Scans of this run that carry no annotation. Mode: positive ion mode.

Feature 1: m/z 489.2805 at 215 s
146.0931 Th, 0.15; 190.0760 Th, 0.11; 279.1162 Th, 0.14; 328.1244 Th, 0.11; 345.1569 Th, 0.17; 441.3167 Th, 0.12; 474.3562 Th, 0.17; 487.1982 Th, 0.11; 487.2470 Th, 0.13; 489.2845 Th, 1.00

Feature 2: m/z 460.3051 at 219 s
100.0763 Th, 0.07; 146.0793 Th, 0.11; 167.1082 Th, 0.06; 233.0863 Th, 0.08; 251.1215 Th, 0.06; 257.0272 Th, 0.06; 375.1792 Th, 0.07; 410.1472 Th, 0.05; 458.3272 Th, 0.05; 460.3050 Th, 1.00

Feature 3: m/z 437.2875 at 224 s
195.0975 Th, 0.11; 235.1039 Th, 0.09; 251.1291 Th, 0.10; 307.1334 Th, 0.09; 343.1729 Th, 0.13; 388.1273 Th, 0.09; 412.2246 Th, 0.10; 435.2345 Th, 0.69; 435.2800 Th, 0.16; 437.2863 Th, 1.00

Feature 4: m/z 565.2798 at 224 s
89.0589 Th, 0.06; 225.1454 Th, 0.04; 251.1199 Th, 0.04; 251.1610 Th, 0.06; 335.1808 Th, 0.07; 337.1058 Th, 1.00; 338.1090 Th, 0.28; 339.1086 Th, 0.04; 563.2968 Th, 0.06; 563.3618 Th, 0.13

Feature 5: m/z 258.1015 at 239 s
105.0330 Th, 0.17; 163.0745 Th, 0.22; 164.0783 Th, 0.23; 178.9994 Th, 0.16; 197.0117 Th, 0.35; 197.0815 Th, 0.28; 206.0876 Th, 0.10; 215.0227 Th, 0.56; 216.0246 Th, 0.10; 258.1009 Th, 1.00

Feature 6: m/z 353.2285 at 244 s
119.0876 Th, 0.04; 150.0580 Th, 0.04; 175.1149 Th, 0.03; 200.1474 Th, 0.04; 204.0576 Th, 0.03; 204.1032 Th, 0.03; 239.1297 Th, 0.03; 295.1607 Th, 0.04; 351.2117 Th, 0.18; 353.2296 Th, 1.00

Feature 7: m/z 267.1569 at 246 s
122.0286 Th, 0.08; 133.0972 Th, 0.07; 147.1125 Th, 0.08; 163.0674 Th, 0.08; 188.0744 Th, 0.06; 199.9693 Th, 0.06; 204.1473 Th, 0.05; 214.1065 Th, 0.05; 249.1408 Th, 0.08; 267.1576 Th, 1.00

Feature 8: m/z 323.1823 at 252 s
95.0839 Th, 0.06; 179.0671 Th, 0.06; 199.1489 Th, 0.06; 257.1030 Th, 0.07; 259.1437 Th, 0.06; 272.9847 Th, 0.07; 299.0829 Th, 0.06; 321.1711 Th, 0.12; 321.2062 Th, 0.11; 323.1803 Th, 1.00

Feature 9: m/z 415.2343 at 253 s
97.1022 Th, 0.13; 125.0992 Th, 0.21; 135.1220 Th, 0.11; 150.0640 Th, 0.11; 227.1296 Th, 0.24; 245.1425 Th, 0.17; 357.1554 Th, 0.12; 359.2139 Th, 0.14; 399.2269 Th, 0.13; 415.2336 Th, 1.00

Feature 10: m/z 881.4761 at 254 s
83.0495 Th, 0.20; 184.0704 Th, 0.13; 343.1631 Th, 0.15; 453.2888 Th, 0.14; 471.1874 Th, 0.18; 595.3626 Th, 0.18; 631.3184 Th, 0.31; 755.3871 Th, 0.16; 756.3998 Th, 0.47; 881.4778 Th, 1.00

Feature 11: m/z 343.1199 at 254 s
105.0349 Th, 0.13; 106.0354 Th, 0.05; 149.1021 Th, 0.03; 161.0692 Th, 0.05; 163.0751 Th, 1.00; 164.0766 Th, 0.08; 268.0742 Th, 0.04; 269.0710 Th, 0.03; 283.0967 Th, 0.14; 307.1847 Th, 0.05

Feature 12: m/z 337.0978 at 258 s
226.1569 Th, 0.87; 335.1423 Th, 0.44; 335.1866 Th, 1.00; 335.2469 Th, 0.41

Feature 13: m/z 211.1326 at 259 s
95.0462 Th, 0.14; 105.0328 Th, 0.20; 111.0846 Th, 0.14; 149.0604 Th, 1.00; 150.0606 Th, 0.16; 157.0983 Th, 0.12; 193.1194 Th, 0.17; 193.1629 Th, 0.08; 194.1234 Th, 0.10; 194.1604 Th, 0.09

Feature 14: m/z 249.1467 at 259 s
135.0445 Th, 0.09; 139.0714 Th, 0.09; 145.0956 Th, 0.08; 155.0396 Th, 0.08; 166.0886 Th, 0.08; 185.1387 Th, 0.08; 197.1488 Th, 0.07; 218.0932 Th, 0.07; 233.1556 Th, 0.07; 249.1445 Th, 1.00

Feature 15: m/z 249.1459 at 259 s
95.0821 Th, 0.07; 115.0219 Th, 0.11; 119.0719 Th, 0.08; 139.1123 Th, 0.07; 165.9088 Th, 0.07; 171.0230 Th, 0.11; 198.0170 Th, 0.07; 216.0214 Th, 0.07; 221.1068 Th, 0.08; 249.1444 Th, 1.00

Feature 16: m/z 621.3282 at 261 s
299.1386 Th, 0.19; 301.1560 Th, 0.14; 337.1091 Th, 0.15; 346.1903 Th, 0.13; 464.2186 Th, 0.27; 465.2253 Th, 0.25; 589.3030 Th, 1.00; 590.3098 Th, 0.31; 619.3577 Th, 0.11; 619.3937 Th, 0.10

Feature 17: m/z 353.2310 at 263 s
131.0472 Th, 0.26; 211.0766 Th, 0.30; 212.0733 Th, 0.17; 237.0895 Th, 0.18; 253.0870 Th, 0.27; 253.1185 Th, 0.26; 295.1339 Th, 0.16; 351.1824 Th, 0.19; 351.2127 Th, 0.63; 353.2322 Th, 1.00

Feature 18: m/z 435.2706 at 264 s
142.0364 Th, 0.07; 149.0588 Th, 0.05; 208.0945 Th, 0.05; 221.1540 Th, 0.07; 227.1259 Th, 0.06; 417.2943 Th, 0.06; 421.2565 Th, 0.06; 433.2170 Th, 0.12; 433.2583 Th, 0.35; 435.2715 Th, 1.00

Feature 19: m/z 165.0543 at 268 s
83.0593 Th, 0.07; 105.0350 Th, 0.13; 106.0399 Th, 0.18; 121.0267 Th, 0.30; 129.0492 Th, 0.08; 137.0863 Th, 0.06; 142.9658 Th, 0.06; 163.0253 Th, 0.06; 163.0747 Th, 0.07; 165.0559 Th, 1.00

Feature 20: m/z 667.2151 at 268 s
337.1050 Th, 0.54; 338.1064 Th, 0.10; 353.0994 Th, 1.00; 354.1024 Th, 0.19; 355.1099 Th, 0.03; 355.2041 Th, 0.02; 665.3841 Th, 0.03

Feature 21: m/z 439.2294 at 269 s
127.0787 Th, 0.60; 163.1110 Th, 0.85; 167.1107 Th, 0.73; 190.1413 Th, 1.00; 311.1321 Th, 0.63; 334.1031 Th, 0.63; 350.9561 Th, 0.65; 359.3119 Th, 0.58; 432.6865 Th, 0.61; 437.2452 Th, 0.77

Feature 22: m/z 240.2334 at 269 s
105.0342 Th, 0.13; 106.0361 Th, 0.05; 117.0905 Th, 0.14; 130.9670 Th, 0.05; 163.0758 Th, 0.63; 164.0786 Th, 0.10; 178.9492 Th, 0.04; 183.1699 Th, 0.05; 203.1446 Th, 0.07; 240.2330 Th, 1.00

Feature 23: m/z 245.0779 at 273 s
172.1028 Th, 0.07; 203.0613 Th, 0.12; 209.1174 Th, 0.08; 211.1155 Th, 0.09; 221.0715 Th, 0.08; 224.1246 Th, 0.07; 241.0110 Th, 0.08; 241.0816 Th, 0.07; 241.1305 Th, 0.10; 245.0800 Th, 1.00

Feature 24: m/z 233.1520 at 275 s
83.0485 Th, 0.08; 105.0335 Th, 0.14; 107.0491 Th, 0.07; 147.0170 Th, 0.08; 197.0091 Th, 0.13; 209.0755 Th, 0.12; 210.7716 Th, 0.11; 215.0274 Th, 0.08; 221.0455 Th, 0.09; 233.1509 Th, 1.00

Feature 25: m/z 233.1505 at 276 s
105.0310 Th, 0.29; 109.0670 Th, 0.15; 141.0945 Th, 0.15; 144.0868 Th, 0.23; 196.9938 Th, 0.15; 207.0800 Th, 0.15; 212.1069 Th, 0.17; 215.0212 Th, 0.31; 222.0607 Th, 0.15; 233.1534 Th, 1.00

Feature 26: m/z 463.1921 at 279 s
217.0869 Th, 0.06; 298.1102 Th, 0.09; 346.1397 Th, 0.05; 347.0806 Th, 0.05; 347.1102 Th, 0.08; 425.2903 Th, 0.05; 426.2555 Th, 0.05; 461.2334 Th, 0.07; 461.2883 Th, 0.17; 463.1942 Th, 1.00

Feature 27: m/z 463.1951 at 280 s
233.0764 Th, 0.09; 243.0813 Th, 0.09; 277.1770 Th, 0.05; 347.1112 Th, 0.05; 427.2234 Th, 0.06; 427.3125 Th, 0.05; 443.3437 Th, 0.07; 461.2544 Th, 0.16; 461.3330 Th, 0.06; 463.1922 Th, 1.00

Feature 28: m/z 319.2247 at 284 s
149.0571 Th, 0.08; 151.0656 Th, 0.09; 197.1393 Th, 0.06; 214.1319 Th, 0.07; 249.0302 Th, 0.07; 263.1158 Th, 0.07; 269.1150 Th, 0.08; 299.1335 Th, 0.07; 317.1617 Th, 0.10; 319.2224 Th, 1.00

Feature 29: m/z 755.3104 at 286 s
167.0822 Th, 0.11; 253.1574 Th, 0.11; 365.1380 Th, 0.28; 445.2585 Th, 0.13; 455.2031 Th, 0.10; 635.2693 Th, 0.18; 695.2822 Th, 0.27; 696.2980 Th, 0.19; 753.4318 Th, 0.12; 755.3137 Th, 1.00

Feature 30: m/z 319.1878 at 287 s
95.0820 Th, 0.09; 99.0782 Th, 0.07; 137.0033 Th, 0.07; 137.0558 Th, 0.07; 150.0680 Th, 0.08; 151.0691 Th, 0.07; 183.0753 Th, 0.07; 299.2812 Th, 0.07; 317.1754 Th, 0.09; 319.1874 Th, 1.00

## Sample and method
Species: Homo sapiens
Instrument: maXis
Material: feces
Title: Danone fermentation study
